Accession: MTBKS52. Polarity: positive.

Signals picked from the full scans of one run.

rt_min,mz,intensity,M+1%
1.56,248.033,5.5e1,-
1.56,293.578,2.8e1,-
1.56,287.977,2.5e1,-
1.56,630.012,1.7e1,-
1.56,336.959,1.5e1,-
1.56,389.029,8.1e0,-
1.56,102.093,1.8e1,-
1.56,1066.927,9.6e0,-
1.57,335.947,4.6e1,-
1.57,364.055,2.7e1,-
1.58,363.554,3.4e1,-
1.58,263.962,3.2e1,-
1.58,545.139,1.8e1,-
1.59,419.978,1.3e1,-
1.60,568.148,4.7e1,-
1.61,568.141,6.1e1,31
1.61,546.141,1.9e1,-
1.61,272.570,1.5e1,-
1.61,263.018,1.3e1,-
1.62,675.177,3.3e1,-
1.62,113.970,1.4e1,-
1.62,127.044,1.1e1,-
1.62,116.070,1.0e1,-
1.62,143.035,8.1e0,-
1.62,188.099,3.4e1,-
1.62,305.579,1.6e1,-
1.63,146.082,9.8e0,-
1.64,185.951,1.3e1,-
1.65,187.112,1.5e1,-
1.65,347.133,1.3e1,-
1.66,213.969,1.8e1,-
1.69,153.043,3.6e1,-
1.71,139.965,1.1e1,-
1.72,275.992,2.6e1,-
1.72,120.070,2.1e1,-
1.72,202.960,1.1e1,-
1.72,102.060,9.6e0,-
1.72,141.015,8.5e0,-
1.73,128.955,2.3e1,-
1.75,568.130,1.0e1,-
1.76,139.005,4.9e1,-
1.76,155.008,1.9e1,-
1.76,116.076,8.1e0,-
1.77,127.041,3.6e1,-
1.77,246.149,3.0e1,-
1.77,245.016,1.8e1,-
1.77,143.965,1.8e1,-
1.77,206.014,1.2e1,-
1.78,115.037,1.3e1,-
1.80,698.079,6.1e1,-
1.80,569.152,1.4e1,-
1.81,290.571,5.8e1,-
1.81,278.573,5.3e1,-
1.81,338.105,4.6e1,-
1.81,411.101,2.2e1,-
1.81,258.078,1.3e1,-
1.82,409.093,3.8e1,-
1.82,148.063,2.9e1,-
1.82,106.052,2.5e1,-
1.82,324.087,2.4e1,-
1.82,215.138,1.0e1,-
1.83,343.103,4.6e1,-
1.83,130.968,2.3e1,-
1.83,139.006,1.8e1,-
1.83,131.061,1.7e1,-
1.83,102.061,9.0e0,-
1.83,116.069,8.3e0,-
1.84,277.075,5.9e1,-
1.84,314.588,1.0e1,-
1.84,310.145,3.2e1,-
1.86,288.065,1.7e1,-
1.87,170.068,2.0e1,-
1.89,269.567,4.8e1,-
1.89,148.057,3.8e1,-
1.89,242.564,3.2e1,-
1.89,334.040,2.9e1,-
1.89,364.057,1.1e1,-
1.89,381.091,4.7e1,-
1.89,356.085,3.9e1,-
1.89,623.179,3.8e1,-
1.89,113.970,3.3e1,-
1.89,361.004,3.0e1,-
1.89,764.054,1.4e1,-
1.89,171.988,1.2e1,-
1.90,290.985,6.1e1,-
1.90,213.982,3.6e1,-
1.91,152.063,4.4e1,-
1.91,319.988,1.7e1,-
1.92,217.952,1.9e1,-
1.92,230.166,1.7e1,-
1.92,104.109,1.4e1,-
1.92,145.967,9.8e0,-
1.93,113.967,3.9e1,-
1.94,159.032,8.7e0,-
1.95,185.987,1.6e1,-
1.96,322.592,1.5e1,-
1.97,252.080,4.2e1,-
1.97,615.169,2.3e1,-
1.97,811.274,9.1e0,-
1.98,261.165,1.3e1,-
1.99,676.140,1.6e1,-
2.00,137.069,3.7e1,-
2.00,237.098,2.0e1,-
2.00,206.107,1.2e1,-
2.01,141.962,6.0e1,-
2.01,311.130,5.3e1,-
2.01,129.102,1.6e1,-
2.01,115.038,1.0e1,-
2.02,158.967,3.3e1,-
2.02,673.177,1.5e1,-
2.02,102.091,1.5e1,-
2.02,114.974,1.0e1,-
2.03,201.021,8.1e0,-
2.05,116.074,4.2e1,-
2.05,643.167,2.7e1,-
2.05,288.210,3.8e1,-
2.06,193.135,1.8e1,-
2.06,148.060,1.3e1,-
2.07,435.208,4.1e1,-
2.07,364.066,1.4e1,-
2.07,207.086,1.0e1,-
2.08,186.079,3.7e1,-
2.08,129.104,9.9e0,-
2.09,128.955,2.4e1,-
2.09,136.070,2.0e1,-
2.09,337.102,1.2e1,-
2.11,381.072,1.4e1,-
2.11,185.013,9.0e0,-
2.12,111.026,1.5e1,-
2.12,189.966,1.5e1,-
2.13,113.966,4.6e1,-
2.13,153.019,1.8e1,-
2.14,171.031,3.6e1,-
2.15,186.964,1.7e1,-
2.17,123.053,9.4e0,-
2.18,369.068,3.3e1,-
2.18,132.102,2.4e1,-
2.18,143.039,2.2e1,-
2.18,114.062,1.1e1,-
2.19,366.138,2.5e1,-
2.19,151.046,1.4e1,-
2.20,155.006,2.9e1,-
2.20,128.957,2.8e1,-
2.20,148.061,1.2e1,-
2.21,241.891,1.1e1,-
2.22,158.964,5.2e1,-
2.22,420.104,3.8e1,-
2.22,130.972,3.3e1,-
2.22,133.063,8.1e0,-
2.23,152.064,1.3e1,-
2.25,153.048,1.8e1,-
2.25,275.118,1.6e1,-
2.26,127.044,1.0e1,-
2.27,306.044,6.1e1,-
2.27,335.140,5.6e1,-
2.27,121.033,1.5e1,-
2.28,186.962,1.4e1,-
2.28,184.990,8.1e0,-
2.29,128.955,2.5e1,-
2.31,140.049,4.5e1,-
2.31,347.204,2.6e1,-
2.31,111.022,1.6e1,-
2.32,141.057,4.5e1,-
2.32,109.031,2.8e1,-
2.32,245.003,9.1e0,-
2.32,115.963,9.1e0,-
2.33,388.223,4.8e1,-
2.34,286.148,3.1e1,-
2.35,348.078,1.6e1,-
2.36,405.074,2.9e1,-
2.36,116.073,1.3e1,-
2.38,215.144,3.2e1,-
2.38,271.076,2.7e1,-
2.38,302.071,1.5e1,-
2.38,111.976,8.1e0,-
2.38,102.094,2.6e1,-
2.39,128.954,3.4e1,-
2.40,275.110,2.3e1,-
2.41,203.059,1.3e1,-
2.41,475.241,8.1e0,-
2.43,111.025,2.0e1,-
2.44,121.086,1.2e1,-
2.47,138.059,3.8e1,-
2.47,359.233,9.1e0,-
2.49,268.105,8.1e0,-
2.50,288.203,2.7e1,-
2.51,130.968,2.6e1,-
2.51,116.074,2.1e1,-
2.52,307.091,2.1e1,-
2.52,171.115,1.1e1,-
2.52,348.068,9.1e0,-
2.54,322.086,1.3e1,-
2.55,534.219,5.9e1,-
2.56,103.057,4.9e1,-
2.57,155.005,2.7e1,-
2.57,331.195,1.9e1,-
2.58,339.106,1.5e1,-
2.58,115.972,9.1e0,-
2.59,432.224,1.2e1,-
2.60,100.075,1.3e1,-
2.60,745.370,5.9e1,-
2.60,288.199,1.8e1,-
2.60,373.188,1.3e1,-
2.61,186.958,2.1e1,-
2.61,143.960,9.1e0,-
2.62,206.050,5.2e1,-
2.62,102.097,2.2e1,-
2.63,359.223,1.9e1,-
2.63,111.979,1.3e1,-
2.63,130.059,1.2e1,-
2.63,720.192,9.1e0,-
2.65,332.179,2.0e1,-
2.66,157.134,1.6e1,-
2.66,132.100,1.5e1,-
2.66,102.093,2.1e1,-
2.67,137.024,3.7e1,-
2.68,130.968,2.4e1,-
2.68,128.952,2.3e1,-
2.68,112.017,1.0e1,-
2.68,110.024,8.1e0,-
2.71,186.956,1.5e1,-
2.73,304.196,1.5e1,-
2.75,319.141,1.7e1,-
2.75,185.981,1.7e1,-
2.75,478.260,8.1e0,-
2.76,130.973,3.6e1,-
2.77,111.982,1.0e1,-
2.77,112.960,9.1e0,-
2.77,158.083,2.0e1,-
2.78,516.224,3.3e1,-
2.78,309.104,3.1e1,-
2.78,157.136,1.9e1,-
2.78,158.088,1.8e1,-
2.78,333.177,1.0e1,-
2.80,322.218,5.5e1,-
2.80,143.120,1.9e1,-
2.80,185.129,1.8e1,-
2.80,720.185,9.4e0,-
2.80,158.007,8.1e0,-
2.81,130.970,4.1e1,-
2.81,155.000,3.0e1,-
2.82,156.071,3.3e1,-
2.82,128.956,3.6e1,-
2.82,111.022,1.9e1,-
2.86,199.062,2.9e1,-
2.87,132.106,3.5e1,-
2.88,816.422,1.4e1,-
2.89,232.174,8.1e0,-
2.90,142.965,9.1e0,-
2.91,158.964,5.7e1,-
2.91,363.162,3.9e1,-
2.91,360.215,2.3e1,-
2.91,179.134,1.8e1,-
2.91,111.976,1.1e1,-
2.92,229.158,4.1e1,-
2.93,350.077,5.7e1,-
2.93,351.073,3.3e1,-
2.93,348.064,1.5e1,-
2.93,307.094,9.7e0,-
2.94,243.136,6.0e1,-
2.94,135.105,4.9e1,-
2.94,229.163,3.6e1,-
2.94,328.198,2.5e1,-
2.95,130.970,3.9e1,-
2.95,389.238,1.5e1,-
2.95,143.963,1.4e1,-
2.96,114.972,1.1e1,-
2.98,100.509,1.1e1,-
2.99,186.964,2.0e1,-
2.99,423.179,1.2e1,-
2.99,110.020,1.0e1,-
2.99,230.166,8.1e0,-
3.00,102.094,2.6e1,-
3.02,128.953,3.5e1,-
3.02,201.012,1.7e1,-
3.03,277.103,2.7e1,-
3.03,330.191,1.2e1,-
3.05,111.021,2.6e1,-
3.05,322.082,8.6e0,-
3.07,143.962,1.3e1,-
3.08,151.995,2.4e1,-
3.10,130.967,3.2e1,-
3.10,115.966,1.9e1,-
3.10,110.018,8.1e0,-
3.12,155.000,3.6e1,-
3.12,182.971,1.1e1,-
3.12,112.024,8.1e0,-
3.13,379.144,2.4e1,-
3.13,201.013,2.2e1,-
3.13,230.164,1.6e1,-
3.14,102.097,2.6e1,-
3.15,186.963,1.7e1,-
3.15,111.023,2.6e1,-
3.15,114.973,9.1e0,-
3.17,116.073,1.7e1,-
3.18,128.956,3.5e1,-
3.19,155.008,3.0e1,-
3.20,159.094,3.1e1,-
3.20,120.084,1.1e1,-
3.20,110.020,9.0e0,-
3.21,146.065,4.5e1,-
3.21,111.020,2.4e1,-
3.21,556.232,1.1e1,-
3.23,411.089,3.8e1,-
3.23,140.049,3.6e1,-
3.23,309.169,2.2e1,-
3.23,335.085,2.1e1,-
3.23,389.229,1.9e1,-
3.24,428.054,9.1e0,-
3.25,237.128,6.0e1,-
3.25,743.204,3.5e1,-
3.25,102.093,3.5e1,-
3.26,302.127,4.3e1,-
3.27,128.953,3.5e1,-
3.28,158.007,1.0e1,-
3.29,158.964,5.6e1,-
3.29,186.965,1.9e1,-
3.32,261.074,9.1e0,-
3.33,283.184,2.5e1,-
3.33,623.228,1.2e1,-
3.34,170.061,4.4e1,-
3.34,727.221,2.4e1,-
3.35,155.007,3.3e1,-
3.35,758.224,3.1e1,-
3.35,102.093,2.8e1,-
3.36,222.122,3.0e1,-
3.36,589.233,2.4e1,-
3.36,127.039,8.1e0,-
3.37,145.087,4.1e1,-
3.38,169.978,1.1e1,-
3.39,114.094,4.5e1,-
3.39,186.961,1.9e1,-
3.40,114.970,1.2e1,-
3.40,377.098,1.2e1,-
3.40,322.086,1.0e1,-
3.42,341.140,3.8e1,-
3.43,147.045,4.8e1,-
3.43,339.110,2.0e1,-
3.44,128.956,4.1e1,-
3.44,177.060,1.2e1,-
3.45,158.966,5.7e1,-
3.45,129.095,2.1e1,-
3.45,201.011,1.9e1,-
3.48,182.979,2.0e1,-
3.48,597.165,1.4e1,-
3.49,279.143,6.0e1,-
3.50,155.007,2.8e1,-
3.50,565.149,1.1e1,-
3.51,102.096,2.5e1,-
3.51,185.988,1.3e1,-
3.53,155.001,2.6e1,-
3.53,417.258,1.9e1,-
3.53,433.235,1.5e1,-
3.54,366.128,1.5e1,-
3.54,110.018,1.1e1,-
3.55,332.049,3.5e1,-
3.55,128.952,3.3e1,-
3.56,127.080,4.9e1,-
3.56,182.988,1.9e1,-
3.56,403.227,1.5e1,-
3.58,377.184,3.4e1,-
3.59,128.956,3.7e1,-
3.59,437.186,3.2e1,-
3.59,773.201,9.7e0,-
3.60,603.137,5.3e1,-
3.60,614.159,3.5e1,-
3.60,327.210,3.3e1,-
3.61,635.072,4.6e1,-
3.61,634.065,4.4e1,-
3.61,581.711,3.1e1,-
3.61,604.115,1.5e1,-
3.62,422.138,1.2e1,-
3.63,186.961,1.7e1,-
3.64,130.161,3.4e1,-
3.64,155.004,2.8e1,-
3.64,515.114,1.1e1,-
3.65,437.182,3.9e1,-
3.66,139.968,8.6e0,-
3.68,293.121,5.6e1,-
3.68,469.138,1.3e1,-
3.68,107.072,1.0e1,-
3.69,113.968,6.2e1,-
3.70,419.157,1.2e1,-
3.71,255.125,4.8e1,-
3.73,128.954,3.2e1,-
3.73,115.963,1.3e1,-
3.74,111.021,3.2e1,-
3.74,420.255,2.9e1,-
3.74,112.019,1.5e1,-
3.75,668.355,3.1e1,-
3.76,201.015,1.8e1,-
3.76,508.245,9.1e0,-
3.77,130.968,3.0e1,-
3.77,100.509,9.1e0,-
3.77,277.119,8.8e0,-
3.78,155.001,3.2e1,-
3.79,651.108,1.1e1,-
3.80,1183.283,2.5e1,-
3.80,598.142,2.1e1,-
3.80,345.214,1.9e1,-
